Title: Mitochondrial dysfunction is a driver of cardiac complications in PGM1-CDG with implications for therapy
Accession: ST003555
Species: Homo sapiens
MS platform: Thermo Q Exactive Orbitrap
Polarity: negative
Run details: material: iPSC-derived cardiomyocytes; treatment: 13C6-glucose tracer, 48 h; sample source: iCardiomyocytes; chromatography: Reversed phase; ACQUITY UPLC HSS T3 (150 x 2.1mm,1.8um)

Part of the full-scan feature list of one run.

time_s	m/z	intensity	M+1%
1836	254.371	1.9e6	-
1836	409.343	8.0e5	28
1836	486.391	6.8e5	-
1836	426.369	5.3e5	-
1837	421.306	2.4e6	23
1837	353.280	1.7e6	-
1838	130.944	8.6e6	-
1839	526.459	1.2e6	36
1839	486.427	5.2e5	33
1839	438.358	1.6e7	27
1839	423.358	6.8e5	30
1839	123.012	6.1e5	-
1840	378.337	4.8e6	25
1840	108.996	1.4e6	-
1840	424.343	6.1e5	-
1840	213.186	5.4e5	-
1841	172.098	3.0e6	-
1841	338.269	9.7e5	25
1841	212.165	1.9e6	15
1843	499.338	6.8e5	-
1844	427.390	1.7e7	26
1844	130.944	1.2e7	-
1844	490.280	9.2e5	-
1844	403.317	7.6e5	-
1845	483.380	2.3e6	-
1845	521.591	5.7e5	-
1845	251.352	1.4e7	-
1845	369.275	1.7e6	-
1845	356.299	6.4e5	-
1846	414.314	9.2e5	-
1846	429.396	7.7e5	-
1846	530.370	7.7e5	-
1847	130.944	1.4e7	-
1847	336.373	4.4e6	-
1847	254.357	2.8e6	27
1847	489.277	2.5e6	-
1847	678.737	1.6e6	42
1847	759.663	1.6e6	63
1847	350.358	1.5e6	-
1847	401.338	1.1e6	-
1847	286.362	8.2e5	-
1847	773.678	7.3e5	60
1847	608.659	6.0e5	-
1847	586.646	1.5e7	41
1847	300.376	4.6e6	16
1847	600.661	4.5e6	45
1847	287.368	2.8e6	27
1847	255.367	2.6e6	-
1847	632.709	1.6e6	-
1847	432.384	1.3e6	-
1847	254.924	1.1e6	-
1847	664.721	9.8e5	-
1847	484.383	7.5e5	-
1847	725.725	7.3e5	-
1847	349.351	5.1e5	-
1848	473.282	1.5e7	30
1848	413.496	5.1e6	33
1848	633.715	5.0e6	43
1848	531.731	2.4e6	-
1848	599.655	1.7e6	-
1848	290.347	1.0e6	-
1848	699.724	6.3e5	-
1848	411.484	6.2e5	-
1848	599.320	6.0e5	-
1848	663.737	5.6e5	-
1848	467.453	5.6e5	-
1848	682.767	5.3e5	-
1848	481.523	5.1e5	-
1848	313.385	8.8e6	-
1848	610.675	2.1e6	-
1848	335.367	1.9e6	-
1848	530.725	1.5e6	-
1848	504.717	1.2e6	-
1848	380.280	8.6e5	-
1848	578.532	8.1e5	-
1848	596.695	7.5e5	-
1848	255.252	6.5e5	-
1848	483.538	5.6e5	-
1848	286.238	5.3e5	-
1849	506.731	9.2e6	-
1849	250.346	9.2e6	-
1849	364.373	2.5e6	-
1849	312.379	2.1e6	-
1849	412.490	1.6e6	-
1849	255.556	1.4e6	-
1849	609.668	8.5e5	-
1849	701.734	7.9e5	-
1849	505.724	3.0e6	-
1849	249.340	3.0e6	15
1849	255.366	2.5e6	-
1849	577.653	1.7e6	46
1849	248.333	1.3e6	-
1849	299.369	1.3e6	-
1849	893.648	1.1e6	54
1849	658.684	5.8e5	-
1849	537.585	5.7e5	-
1849	247.326	5.3e5	-
1850	413.374	6.4e6	27
1850	254.345	9.1e5	-
1850	254.407	9.1e5	-
1850	254.397	6.5e5	-
1850	576.647	6.0e5	-
1850	694.695	5.9e5	-
1850	468.380	5.0e5	-
1851	585.639	4.6e6	-
1851	254.355	2.1e6	-
1851	382.295	1.9e6	37
1851	254.400	8.6e5	-
1851	532.735	8.3e5	-
1851	145.014	8.0e5	-
1851	745.647	5.5e5	63
1851	529.719	5.2e5	-
1851	253.820	9.0e5	-
1851	662.705	8.9e5	-
1851	376.321	7.8e5	-
1851	611.678	6.6e5	-
1851	240.233	6.2e5	-
1851	648.726	5.7e5	38
1851	213.074	5.5e5	-
1851	564.474	5.1e5	-
1852	381.259	6.6e5	-
1852	363.367	6.6e5	-
1852	130.944	1.5e7	-
1852	254.413	1.7e6	-
1852	337.376	9.7e5	-
1852	254.341	6.5e5	-
1852	445.320	6.0e5	-
1853	227.201	6.4e6	15
1853	482.580	6.4e5	-
1853	524.299	5.2e5	-
1853	254.335	8.7e5	-
1853	698.294	6.9e5	35
1854	353.268	1.8e6	22
1854	73.029	1.8e6	-
1854	700.731	1.7e6	-
1854	254.264	1.1e6	-
1854	584.633	1.0e6	-
1854	253.821	7.6e5	-
1854	778.706	6.1e5	74
1854	442.365	5.8e5	-
1855	254.478	1.2e6	-
1855	254.391	1.0e6	-
1855	573.622	6.7e5	-
1856	318.243	1.2e7	21
1856	650.518	6.4e5	38
1856	254.378	9.5e6	7
1856	254.380	3.9e6	7
1856	253.372	2.8e6	-
1856	253.374	1.2e6	-
1857	130.944	1.3e7	-
1857	254.376	6.7e6	22
1857	301.216	9.8e5	-
1857	369.240	7.4e5	-
1857	455.421	7.5e5	-
1858	116.928	4.2e6	-
1858	643.675	1.1e6	39
1859	455.349	7.4e5	29
1860	448.318	2.8e6	29
1860	388.296	1.9e6	23
1860	130.944	1.1e7	-
1862	397.307	1.6e6	28
1863	158.119	6.0e6	-
1863	339.301	2.3e6	19
1864	424.343	1.1e6	30
1864	416.311	5.1e5	27
1864	394.343	6.3e5	-
1864	454.365	5.4e5	30
1865	378.337	7.3e6	26
1865	415.317	5.3e6	21
1865	355.295	4.0e6	19
1865	414.314	1.5e6	-
1866	443.349	5.8e5	24
1867	481.401	1.1e6	30
1867	415.353	7.7e5	26
1867	383.174	4.0e6	10
1867	578.491	6.2e5	42
1868	323.153	9.7e5	-
1869	760.666	9.1e5	19
1869	773.679	6.0e5	53
1869	125.097	5.3e5	-
1869	361.258	1.4e6	19
1871	254.249	3.4e6	17
1871	759.663	1.7e6	-
1871	314.269	8.8e5	17
1872	253.217	7.6e6	17
1873	439.317	1.4e6	23
1875	110.976	1.4e6	-
1875	454.353	7.3e5	26
1875	115.921	1.7e7	-
1875	87.045	1.7e7	-
1876	130.944	1.2e7	-
1876	411.322	7.9e5	32
1876	116.928	4.6e6	-
1876	447.344	7.4e5	-
1878	87.045	1.6e7	-
1878	556.386	1.5e6	32
1878	431.341	1.0e6	27
1879	455.385	9.8e6	29
1879	395.364	1.6e6	25
1880	170.119	2.7e6	10
1880	238.217	7.8e5	15
1880	220.207	6.9e5	-
1880	556.434	6.7e5	31
1880	341.280	6.5e5	23
1881	130.944	1.2e7	-
1882	387.322	5.8e6	23
1882	267.244	1.8e6	18
1882	142.124	7.4e5	-
1882	327.301	7.4e5	-
1882	532.389	5.2e5	-
1882	363.277	5.0e5	-
1882	270.399	2.3e6	16
1882	269.393	6.5e5	-
1883	346.285	8.7e5	-
1886	196.171	5.8e5	-
1887	407.327	9.7e5	29
1888	462.333	7.4e6	26
1888	402.312	4.4e6	26
1888	467.349	1.0e6	-
1888	346.285	8.2e5	-
1889	241.217	4.8e6	16
1889	469.437	6.2e5	29
1889	438.289	5.7e5	25
1889	326.269	1.8e6	-
1889	369.275	1.3e6	22
1889	425.338	1.1e6	26
1890	386.290	1.3e6	24
1892	337.285	2.6e6	20
1892	303.232	1.5e6	-
1893	457.364	2.7e6	24
1894	130.944	1.0e7	-
1894	335.269	1.8e6	24
1894	433.320	6.7e5	-
1894	283.238	1.3e6	18
1894	409.343	6.4e5	24
1894	159.122	6.4e5	-
1895	469.365	2.3e6	25
1895	354.311	5.5e5	25
1896	87.045	1.7e7	-
1896	115.921	1.6e7	-
1896	481.401	1.5e6	30
1896	414.333	1.2e6	25
1898	279.232	1.3e7	18
1898	484.376	5.7e5	-
1898	611.508	5.2e5	43
1900	471.380	5.8e5	28
1902	459.380	9.7e5	28
1903	413.290	1.4e6	26
1903	671.267	5.8e5	42
1904	711.305	1.4e6	40
1904	77.259	9.2e5	-
1904	681.295	6.6e5	31
1904	77.259	5.9e5	-
1904	346.285	9.4e5	-
1904	447.134	5.7e5	-
1905	583.352	1.2e6	34
1906	346.285	1.0e6	-
1907	279.243	1.1e6	20
1908	447.343	5.2e5	30
1908	115.921	1.5e7	-
1908	267.232	7.0e5	20
1909	355.295	4.5e6	21
1909	354.264	5.2e5	20
1911	172.966	5.1e5	-
1911	130.944	8.9e6	-
1911	441.369	1.2e6	30
1912	381.348	1.4e6	25
1913	487.375	1.0e6	30
1915	329.248	5.7e5	-
1915	314.269	5.0e5	-
1916	455.421	6.7e5	34
1916	486.391	9.6e5	31
1916	426.369	5.2e5	28
1919	286.427	4.8e6	17
1919	285.421	1.6e6	-
1919	393.348	3.6e6	24
1919	457.401	2.4e6	27
1920	453.369	1.4e6	28
1920	346.285	1.1e6	-
1920	87.009	2.3e6	-
1920	439.317	2.2e6	29
1921	130.944	1.0e7	-
1921	108.996	1.8e6	-
1922	158.119	7.0e6	-
1922	346.285	1.0e6	-
1922	558.420	9.7e5	-
1922	473.359	7.1e5	28
1922	427.354	5.6e5	24
1923	130.944	9.6e6	-
1923	337.321	4.9e6	21
1923	257.239	6.3e5	-
1923	397.343	8.3e5	26
1924	87.045	1.6e7	-
1925	346.285	9.4e5	-
1926	443.385	8.9e5	-
1926	87.045	1.6e7	-
1926	701.593	8.1e5	45
1927	587.508	4.4e6	43
1927	511.473	1.7e6	37
1927	601.523	1.4e6	37
1927	337.235	1.2e6	21
1927	315.253	5.9e5	22
1928	254.371	4.0e6	-
1929	130.944	1.2e7	-
1929	255.241	7.7e5	-
1929	255.227	7.2e5	-
1930	254.371	4.0e6	-
1930	523.375	1.7e6	33
1930	526.459	7.7e5	30
1930	539.370	6.7e5	33
1931	499.331	9.3e5	-
1933	886.549	5.4e5	34
1933	130.944	1.1e7	1
1933	425.338	8.3e5	30
1934	326.269	8.9e5	22
1934	532.386	1.1e6	29
1934	885.545	1.0e6	-
1935	75.009	1.4e6	-
1937	346.285	8.8e5	-
1937	305.248	5.1e5	26
1938	87.045	1.6e7	-
1939	75.009	1.0e6	-
1940	254.371	3.7e6	-
1940	130.944	9.5e6	-
1940	432.384	1.1e6	29
1941	417.333	7.7e5	25
1942	346.285	9.8e5	-
1942	339.300	9.0e5	-
1944	456.388	1.1e6	-
1944	115.921	1.5e7	-
1944	254.371	3.5e6	-
1945	531.474	6.3e5	-
1945	346.285	9.9e5	-
1946	469.437	6.8e5	38
1946	283.255	6.3e5	-
1946	536.443	6.5e5	35
1947	299.270	8.6e5	19
1947	613.523	7.8e5	43
1947	433.356	7.3e5	28
1947	325.321	7.1e5	22
1947	473.396	5.4e5	-
1948	281.248	1.7e7	20
1948	457.400	1.0e7	27
1948	130.944	1.1e7	-
1948	156.012	2.8e6	-
1948	469.401	2.0e6	30
1949	341.316	1.3e6	25
1949	401.338	2.1e6	23
1950	368.247	5.4e5	-
1951	75.009	9.7e5	-
1952	375.274	2.4e6	21
1952	556.422	5.7e5	26
1952	331.266	9.0e6	18
1952	365.245	4.1e6	20
1952	438.358	4.1e6	29
1952	254.371	3.4e6	-
1952	346.285	1.3e6	-
1952	378.337	1.3e6	-
1952	362.266	8.9e5	27
1952	611.525	5.7e5	45
1953	406.307	2.4e6	-
1953	534.464	1.0e6	37
1953	487.375	8.3e5	29
1953	130.944	9.9e6	-
1953	505.375	5.2e6	27
1953	455.421	1.3e6	28
1954	353.316	5.1e6	25
1955	405.303	1.2e7	-
1955	415.306	1.6e6	28
1955	454.353	8.6e5	27
1955	394.332	8.6e5	28
1955	463.328	1.2e6	-
1956	269.248	1.6e6	-
1956	329.199	6.1e5	24
1957	346.285	1.3e6	-
1957	697.438	6.1e5	-
1960	115.921	1.5e7	-
1960	492.406	8.8e5	35
1960	537.391	4.2e6	-
1960	513.347	1.4e6	34
1960	720.895	5.3e5	79
1961	553.386	2.4e6	32
1961	539.370	5.1e5	-
1962	75.009	1.2e6	-
1963	395.364	5.0e6	25
1963	455.385	4.2e6	-
1964	254.371	3.3e6	-
1964	431.341	8.9e5	28
1968	130.944	9.6e6	-
1968	114.092	1.5e6	-
1968	346.285	1.4e6	-
1968	112.002	8.4e5	-
1969	87.045	1.7e7	-
1969	115.921	1.5e7	-
1969	254.371	3.1e6	-
1970	346.285	1.1e6	-
1971	335.269	9.0e5	25
1971	424.390	7.7e5	27
1971	457.364	5.8e5	-
1971	538.394	1.3e6	19
